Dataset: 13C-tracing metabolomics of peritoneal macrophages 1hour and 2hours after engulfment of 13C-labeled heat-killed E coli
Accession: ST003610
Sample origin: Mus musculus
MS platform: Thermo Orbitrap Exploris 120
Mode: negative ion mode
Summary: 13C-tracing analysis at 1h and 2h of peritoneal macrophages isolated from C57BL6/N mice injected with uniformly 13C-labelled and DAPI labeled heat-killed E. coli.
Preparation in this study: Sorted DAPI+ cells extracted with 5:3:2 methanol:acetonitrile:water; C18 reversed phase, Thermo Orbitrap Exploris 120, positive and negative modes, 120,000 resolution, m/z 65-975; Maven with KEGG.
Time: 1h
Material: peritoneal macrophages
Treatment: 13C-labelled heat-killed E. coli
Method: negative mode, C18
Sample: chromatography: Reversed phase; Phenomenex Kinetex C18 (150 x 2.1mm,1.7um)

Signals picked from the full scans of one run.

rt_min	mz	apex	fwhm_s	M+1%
2.21	375.278	4.6e5	7	-
2.21	528.273	4.5e5	2	-
2.21	418.344	3.9e5	11	-
2.21	688.582	3.5e5	6	-
2.21	387.294	3.3e5	4	-
2.21	157.123	3.3e5	4	-
2.21	92.928	2.3e5	5	-
2.21	785.669	2.0e5	4	-
2.21	444.142	1.9e5	1	-
2.21	97.579	1.8e5	11	-
2.21	161.022	1.7e5	2	-
2.21	773.634	1.6e5	1	-
2.21	641.572	1.3e5	3	-
2.21	381.195	5.5e5	9	-
2.21	343.227	4.9e5	2	-
2.21	339.236	2.7e5	15	-
2.22	509.261	5.6e5	14	41
2.22	819.595	3.4e5	14	-
2.22	445.248	3.2e5	7	-
2.22	390.276	2.2e5	8	-
2.22	281.249	2.1e5	2	-
2.22	395.239	2.0e5	14	-
2.22	367.168	1.5e5	5	-
2.22	165.041	1.5e5	2	-
2.22	76.300	1.3e5	4	-
2.22	467.232	5.9e5	15	-
2.22	653.358	5.4e5	9	55
2.22	412.170	5.4e5	13	-
2.22	464.278	4.5e5	2	-
2.22	539.326	4.3e5	7	-
2.22	481.302	4.3e5	12	-
2.22	457.211	4.0e5	11	-
2.22	677.449	3.5e5	11	61
2.22	439.256	3.1e5	11	-
2.22	385.154	2.3e5	5	-
2.22	409.262	2.3e5	6	-
2.22	475.392	2.2e5	2	-
2.22	867.595	2.1e5	9	-
2.22	392.292	2.0e5	1	-
2.22	157.087	1.6e5	2	-
2.22	147.959	1.5e5	4	-
2.22	91.305	1.5e5	7	-
2.22	785.517	1.3e5	2	-
2.23	78.919	5.7e5	42	-
2.23	345.283	3.1e5	5	-
2.23	121.030	2.9e5	2	-
2.23	625.399	1.9e5	4	-
2.23	405.286	3.3e5	7	-
2.23	814.560	3.1e5	11	-
2.23	871.691	3.0e5	21	-
2.23	331.284	2.9e5	4	-
2.23	341.167	2.0e5	2	-
2.23	804.575	1.9e5	3	-
2.23	545.264	1.7e5	2	-
2.23	595.371	1.5e5	4	-
2.23	71.014	1.3e5	3	-
2.24	604.462	5.4e5	2	35
2.24	283.228	2.1e5	3	-
2.24	398.257	1.7e5	3	-
2.24	211.127	1.6e5	2	-
2.24	594.376	6.2e5	13	-
2.24	128.010	2.7e5	3	-
2.24	348.203	2.1e5	8	-
2.24	421.299	1.9e5	9	-
2.24	363.274	1.9e5	7	-
2.24	367.272	1.4e5	2	-
2.24	513.365	2.7e5	5	-
2.25	408.269	5.2e5	13	-
2.25	393.312	3.2e5	8	-
2.25	197.155	2.7e5	3	-
2.25	515.235	2.6e5	9	-
2.25	160.038	2.0e5	4	-
2.25	527.451	1.2e5	2	-
2.25	791.543	4.7e5	5	-
2.25	375.278	4.5e5	8	-
2.25	536.406	4.1e5	9	-
2.25	355.205	2.9e5	2	-
2.25	866.591	2.9e5	10	-
2.25	641.573	2.2e5	2	-
2.25	803.563	2.0e5	3	-
2.25	443.232	2.0e5	2	-
2.25	795.551	1.9e5	11	-
2.25	549.383	1.8e5	4	-
2.25	780.568	1.5e5	3	-
2.25	845.611	1.4e5	3	-
2.26	818.592	5.9e5	21	-
2.26	585.528	4.1e5	20	-
2.26	381.241	2.6e5	19	-
2.26	763.533	1.6e5	2	-
2.26	367.254	1.4e5	3	-
2.26	341.270	4.2e5	2	-
2.26	221.155	4.0e5	2	-
2.26	703.598	2.0e5	18	-
2.26	392.292	2.0e5	3	-
2.27	619.480	4.0e5	3	-
2.27	345.243	3.6e5	2	-
2.27	764.523	2.5e5	5	-
2.27	161.022	1.8e5	4	-
2.27	618.477	6.1e5	2	-
2.27	574.451	3.1e5	1	-
2.27	611.329	3.0e5	6	-
2.27	734.534	2.6e5	5	-
2.27	612.386	2.5e5	12	-
2.27	372.294	2.4e5	6	-
2.27	758.578	2.1e5	3	-
2.27	257.212	2.1e5	2	-
2.27	526.203	1.7e5	2	-
2.27	663.488	1.1e5	3	-
2.28	736.988	4.5e5	2	-
2.28	813.546	4.1e5	10	-
2.28	404.292	3.8e5	2	-
2.28	758.498	3.6e5	9	49
2.28	710.972	3.4e5	3	-
2.28	365.249	3.3e5	4	-
2.28	367.245	2.3e5	7	-
2.28	804.612	2.0e5	2	-
2.28	491.360	5.3e5	2	-
2.28	369.268	4.8e5	1	-
2.28	471.264	3.9e5	13	-
2.28	613.032	2.8e5	2	-
2.28	561.438	2.7e5	10	-
2.28	435.164	2.6e5	11	-
2.28	419.169	2.2e5	9	-
2.28	357.247	1.9e5	3	-
2.28	91.317	1.5e5	4	-
2.28	840.533	1.3e5	4	-
2.28	433.167	5.4e5	10	-
2.28	527.253	5.0e5	9	-
2.28	389.282	4.7e5	4	-
2.28	186.158	3.9e5	1	-
2.28	746.513	3.3e5	5	-
2.28	423.112	3.3e5	2	-
2.28	413.231	2.8e5	7	-
2.28	284.268	2.7e5	4	-
2.28	778.577	2.3e5	5	-
2.28	343.995	2.1e5	3	-
2.28	701.539	2.0e5	7	-
2.28	93.824	1.9e5	8	-
2.28	779.517	1.8e5	12	-
2.28	815.564	1.8e5	2	-
2.28	778.559	1.7e5	3	-
2.28	370.262	1.7e5	2	-
2.29	613.560	4.1e5	7	37
2.29	794.570	4.0e5	6	-
2.29	784.513	3.2e5	10	-
2.29	672.957	3.1e5	3	92
2.29	256.236	3.1e5	12	-
2.29	614.358	3.1e5	4	-
2.29	768.549	3.0e5	14	-
2.29	867.595	2.8e5	6	-
2.29	842.590	2.8e5	5	-
2.29	782.497	2.7e5	8	-
2.29	713.493	2.6e5	4	-
2.29	548.425	1.8e5	13	-
2.29	297.280	1.8e5	3	-
2.29	872.694	1.5e5	5	-
2.29	168.989	1.5e5	3	-
2.29	525.201	5.1e5	12	-
2.29	710.471	4.7e5	4	-
2.29	737.491	2.8e5	3	-
2.29	762.508	2.7e5	9	-
2.29	461.349	2.5e5	12	-
2.29	470.287	2.4e5	15	-
2.29	726.544	2.3e5	5	-
2.29	136.893	2.2e5	3	-
2.29	97.327	2.2e5	24	-
2.29	115.040	1.9e5	2	-
2.29	427.190	1.9e5	2	-
2.29	545.264	1.7e5	4	-
2.29	528.310	1.6e5	2	-
2.29	770.529	1.3e5	3	-
2.30	83.025	6.0e5	1	-
2.30	166.994	3.8e5	9	-
2.30	411.234	3.5e5	10	-
2.30	233.155	3.2e5	1	-
2.30	413.083	3.2e5	2	-
2.30	285.244	3.1e5	3	-
2.30	266.151	1.8e5	3	-
2.30	735.981	1.6e5	2	-
2.30	768.530	2.6e5	4	-
2.30	365.281	2.6e5	2	-
2.30	443.196	2.0e5	2	-
2.30	514.359	1.7e5	4	-
2.30	595.371	1.4e5	3	-
2.30	227.202	1.3e5	3	-
2.30	715.511	1.2e5	2	-
2.31	687.479	6.1e5	4	-
2.31	593.873	3.6e5	2	-
2.31	672.456	3.5e5	6	-
2.31	762.529	3.0e5	5	-
2.31	844.607	2.7e5	9	-
2.31	433.336	2.0e5	3	-
2.31	88.004	1.8e5	6	-
2.31	819.551	1.7e5	4	-
2.31	488.270	1.7e5	2	-
2.31	680.472	1.7e5	3	-
2.31	769.503	4.0e5	1	-
2.31	618.485	3.9e5	4	-
2.31	365.248	3.8e5	2	-
2.31	699.979	3.7e5	11	-
2.31	478.294	3.2e5	3	-
2.31	776.560	2.8e5	10	-
2.31	868.606	2.4e5	11	-
2.31	773.634	2.4e5	8	-
2.31	586.532	2.1e5	6	-
2.31	283.228	2.0e5	4	-
2.31	178.067	1.7e5	4	-
2.31	448.187	1.6e5	4	-
2.31	90.059	1.4e5	6	-
2.31	185.075	1.3e5	2	-
2.32	425.071	3.6e5	2	-
2.32	447.245	2.6e5	5	-
2.32	523.377	2.5e5	1	-
2.32	713.995	2.4e5	2	-
2.32	101.024	2.1e5	10	-
2.32	248.973	1.8e5	8	-
2.32	481.115	1.6e5	5	-
2.32	120.032	4.7e5	72	-
2.32	907.534	4.1e5	2	-
2.32	89.024	2.4e5	10	-
2.32	623.215	2.3e5	2	-
2.32	864.120	2.3e5	3	-
2.32	135.971	2.3e5	4	-
2.32	794.506	1.7e5	2	-
2.32	327.254	1.4e5	3	-
2.33	128.035	2.2e5	5	-
2.33	673.481	1.5e5	2	-
2.33	604.959	4.8e5	2	-
2.33	606.956	3.5e5	2	-
2.33	568.982	2.1e5	1	-
2.33	632.493	2.1e5	1	-
2.33	723.981	5.9e5	10	-
2.33	588.467	5.5e5	1	23
2.33	312.172	4.5e5	21	-
2.33	846.537	4.2e5	3	-
2.33	298.157	2.3e5	15	-
2.33	345.174	2.2e5	11	-
2.34	390.329	2.3e5	2	-
2.34	691.457	1.8e5	4	-
2.34	138.890	1.8e5	4	-
2.34	702.542	1.6e5	3	-
2.34	187.098	1.5e5	7	-
2.34	116.973	1.9e5	2	-
2.34	68.996	1.7e5	6	-
2.34	419.133	1.3e5	2	-
2.34	528.255	1.1e5	2	-
2.35	845.534	5.6e5	2	-
2.35	672.455	3.2e5	3	-
2.35	686.970	2.9e5	3	-
2.35	674.470	2.5e5	2	-
2.35	309.174	1.9e5	4	-
2.35	276.054	1.6e5	2	-
2.35	561.438	1.6e5	5	-
2.35	471.274	1.6e5	4	-
2.35	311.259	1.6e5	2	-
2.35	149.994	1.2e5	2	-
2.35	95.280	3.7e5	2	-
2.35	654.980	3.3e5	2	-
2.35	551.363	2.7e5	17	-
2.35	171.103	2.4e5	4	-
2.35	716.524	2.2e5	5	-
2.35	284.268	2.2e5	7	-
2.35	775.548	2.0e5	3	-
2.35	389.255	1.7e5	2	-
2.35	864.574	1.4e5	7	-
2.35	596.348	1.4e5	3	-
2.35	173.046	1.2e5	3	-
2.35	135.042	1.1e5	2	-
2.35	211.170	1.1e5	2	-
2.36	277.184	6.0e5	23	-
2.36	521.219	5.7e5	19	-
2.36	687.981	4.7e5	4	-
2.36	737.491	3.1e5	4	-
2.36	295.228	1.7e5	2	-
2.36	848.650	1.4e5	2	-
2.36	678.452	1.2e5	3	-
2.36	417.172	5.0e5	11	-
2.36	807.502	4.2e5	2	-
2.36	734.498	3.4e5	3	44
2.36	383.257	3.1e5	11	-
2.36	251.096	2.9e5	6	-
2.36	98.171	2.0e5	1	-
2.36	795.573	2.0e5	8	-
2.36	802.559	1.8e5	6	-
2.36	740.539	1.3e5	2	-
2.37	248.080	6.3e5	17	-
2.37	135.945	5.3e5	18	-
2.37	723.497	2.5e5	11	-
2.37	844.607	2.4e5	5	-
2.37	656.459	2.3e5	2	-
2.37	281.249	2.0e5	5	-
2.37	586.532	1.8e5	2	-
2.37	134.865	1.4e5	3	-
2.37	389.339	1.2e5	1	-
2.37	723.480	5.6e5	5	-
2.37	317.225	4.2e5	2	-
2.37	415.211	3.5e5	3	-
2.37	129.056	1.9e5	7	-
2.37	409.262	1.8e5	10	-
2.37	319.222	1.7e5	1	-
2.37	614.564	1.4e5	2	-
2.37	686.467	6.2e5	7	-
2.37	537.383	5.2e5	4	-
2.37	761.517	3.9e5	6	-
2.37	909.550	3.6e5	3	-
2.37	543.482	3.4e5	2	-
2.37	493.188	3.0e5	4	-
2.37	241.073	2.7e5	6	-
2.37	700.988	2.4e5	15	-
2.37	91.317	2.2e5	5	-
2.37	492.193	1.3e5	5	-
2.37	817.534	1.3e5	4	-
2.37	97.579	1.2e5	5	-
2.38	447.236	4.8e5	24	-
2.38	365.278	4.6e5	2	-
2.38	213.186	4.6e5	3	-
2.38	236.096	3.0e5	15	-
2.38	110.976	2.5e5	11	-
2.38	134.897	2.2e5	2	-
2.38	335.236	2.2e5	4	-
2.38	380.248	1.6e5	6	-
2.38	797.552	1.3e5	2	-
2.38	337.234	6.4e5	36	-
2.38	128.010	4.9e5	10	-
2.38	673.563	2.9e5	2	-
2.38	351.231	2.2e5	3	-
2.38	519.258	2.1e5	11	-
2.38	607.443	1.8e5	2	-
2.39	345.168	6.0e5	18	-
2.39	491.191	6.0e5	14	-
2.39	822.537	3.6e5	2	-
2.39	871.550	3.4e5	2	-
2.39	402.141	2.7e5	7	-
2.39	307.205	2.5e5	3	-
2.39	365.244	2.2e5	3	-
2.39	725.996	2.1e5	8	-
2.39	173.046	1.7e5	1	-
2.39	475.382	1.2e5	2	-
2.39	85.294	1.1e5	2	-
2.39	65.014	3.4e5	5	-
2.39	565.245	3.2e5	10	-
2.39	94.981	2.8e5	11	-
2.39	71.014	2.4e5	8	-
2.39	305.216	2.1e5	5	-
2.39	726.544	1.8e5	5	-
2.39	266.151	1.6e5	2	-
2.39	761.561	1.4e5	2	-
2.40	369.267	4.3e5	2	-
2.40	340.203	2.3e5	13	-
2.40	91.317	2.3e5	2	-
2.40	509.337	2.2e5	2	-
2.40	674.469	2.2e5	4	-
2.40	769.535	2.1e5	3	-
2.40	390.294	1.9e5	4	-
2.40	680.472	1.8e5	7	-
2.40	276.058	1.4e5	6	-
2.40	461.349	1.4e5	6	-
2.40	127.341	1.4e5	10	-
2.40	66.010	1.2e5	4	-
2.40	458.261	1.2e5	6	-
2.40	522.221	2.0e5	13	-
2.40	698.513	2.0e5	14	-
2.40	455.268	1.5e5	1	-
2.40	420.153	1.0e5	2	-
2.41	185.028	4.2e5	31	-
2.41	337.143	3.4e5	2	-
2.41	745.503	2.2e5	3	-
2.41	819.595	1.8e5	2	-
2.41	784.512	1.8e5	2	-
2.41	665.317	1.7e5	7	-
2.41	391.326	1.3e5	4	-
2.41	301.166	1.2e5	1	-
2.41	614.563	1.1e5	2	-
2.41	149.995	8.4e4	2	-
2.41	680.973	2.1e5	7	-
2.41	745.558	1.5e5	4	-
2.41	338.237	1.2e5	3	-
2.42	724.502	1.2e5	2	-
2.42	712.989	4.2e5	2	37
2.42	293.179	2.6e5	4	-
2.42	623.215	2.0e5	6	-
2.42	180.034	1.8e5	8	-
2.42	704.569	1.8e5	8	-
2.42	701.538	1.8e5	6	-
2.42	864.120	1.4e5	4	-
2.42	404.138	1.2e5	4	-
2.42	828.569	1.2e5	2	-
2.42	112.015	9.1e4	2	-
2.42	871.534	4.3e5	2	70
2.42	705.472	2.7e5	2	-
2.42	91.317	2.5e5	2	-
2.42	248.582	2.5e5	12	-
2.42	795.551	2.0e5	3	-
2.42	735.501	1.6e5	2	-
2.42	185.075	1.5e5	2	-
2.43	344.170	4.1e5	14	-
2.43	369.301	3.7e5	2	-
2.43	521.387	1.9e5	3	-
2.43	649.303	1.5e5	2	-
2.43	134.865	1.2e5	4	-
